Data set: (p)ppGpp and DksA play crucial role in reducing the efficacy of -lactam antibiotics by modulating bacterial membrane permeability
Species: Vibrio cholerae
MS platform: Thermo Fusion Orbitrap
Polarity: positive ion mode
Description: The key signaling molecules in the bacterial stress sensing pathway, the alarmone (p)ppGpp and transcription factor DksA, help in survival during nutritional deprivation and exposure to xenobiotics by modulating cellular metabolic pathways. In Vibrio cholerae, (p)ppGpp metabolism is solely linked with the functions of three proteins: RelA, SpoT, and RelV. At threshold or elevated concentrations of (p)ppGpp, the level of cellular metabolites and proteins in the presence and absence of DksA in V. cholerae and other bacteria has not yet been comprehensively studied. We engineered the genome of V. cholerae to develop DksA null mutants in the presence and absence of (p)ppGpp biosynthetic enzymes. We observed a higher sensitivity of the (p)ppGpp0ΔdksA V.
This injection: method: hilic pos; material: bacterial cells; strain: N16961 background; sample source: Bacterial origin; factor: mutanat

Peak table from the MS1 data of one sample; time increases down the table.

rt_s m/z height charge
326 155.082 8.0e4 -
326 148.060 5.9e4 -
326 148.097 3.1e4 -
326 197.128 1.8e4 -
326 269.161 1.6e4 -
326 222.796 9.3e3 -
326 289.237 6.0e3 -
328 193.998 3.4e4 -
328 198.087 1.9e4 -
328 178.024 1.1e4 -
328 115.075 7.8e3 -
328 184.181 6.8e3 -
328 590.746 5.8e3 -
328 593.366 5.7e3 -
328 722.510 5.5e3 -
330 398.900 5.3e4 -
330 472.832 4.4e4 -
330 454.861 4.0e4 -
330 382.926 2.7e4 -
330 286.176 2.5e4 -
330 530.791 2.5e4 -
330 544.767 2.4e4 -
330 364.137 2.2e4 -
330 202.144 2.0e4 -
330 148.039 1.7e4 -
330 682.906 1.5e4 -
330 620.697 1.5e4 -
330 423.921 1.4e4 -
330 532.788 1.3e4 -
330 257.993 1.3e4 -
330 515.090 1.3e4 -
330 291.022 1.1e4 -
330 622.695 1.1e4 -
330 150.055 1.0e4 -
330 203.081 1.0e4 -
330 696.627 9.8e3 -
330 514.817 9.7e3 -
330 458.855 9.3e3 -
330 384.153 8.1e3 -
330 434.867 7.7e3 -
330 134.060 7.5e3 -
330 662.682 6.4e3 -
330 124.923 6.3e3 -
331 165.055 7.4e4 -
331 569.020 6.7e4 1
331 380.928 6.2e4 -
331 136.076 5.9e4 -
331 470.835 5.2e4 -
331 606.976 5.0e4 1
331 346.197 4.2e4 1
331 98.984 4.1e4 -
331 196.144 3.9e4 -
331 428.132 3.5e4 -
331 456.858 3.5e4 -
331 591.002 3.3e4 -
331 553.046 3.2e4 -
331 546.765 2.9e4 -
331 664.934 2.0e4 -
331 680.909 2.0e4 -
331 203.022 1.9e4 -
331 474.830 1.7e4 -
331 246.145 1.7e4 -
331 548.762 1.7e4 -
331 604.723 1.7e4 -
331 244.166 1.5e4 -
331 531.064 1.4e4 -
331 364.954 1.3e4 -
331 754.841 1.3e4 -
331 223.119 1.3e4 -
331 123.044 1.3e4 -
331 680.653 1.3e4 -
331 606.720 1.2e4 -
331 738.867 1.2e4 -
331 440.884 1.2e4 -
331 756.838 1.1e4 -
331 232.001 1.1e4 -
331 853.026 1.1e4 -
331 740.865 9.6e3 -
331 588.749 9.4e3 -
331 618.700 9.4e3 -
331 666.932 9.1e3 -
331 333.177 8.7e3 -
331 326.208 8.4e3 -
331 497.854 8.2e3 -
331 278.196 8.2e3 -
331 315.952 7.9e3 -
331 518.282 7.9e3 -
331 754.586 7.5e3 -
331 575.028 7.3e3 -
331 752.588 6.0e3 -
331 89.060 5.6e3 -
333 528.793 2.2e4 -
333 153.102 2.0e4 -
333 146.081 1.7e4 -
333 174.160 1.5e4 -
333 678.656 1.5e4 -
333 694.630 1.4e4 -
333 438.887 1.1e4 -
333 602.726 9.9e3 -
333 400.897 9.2e3 -
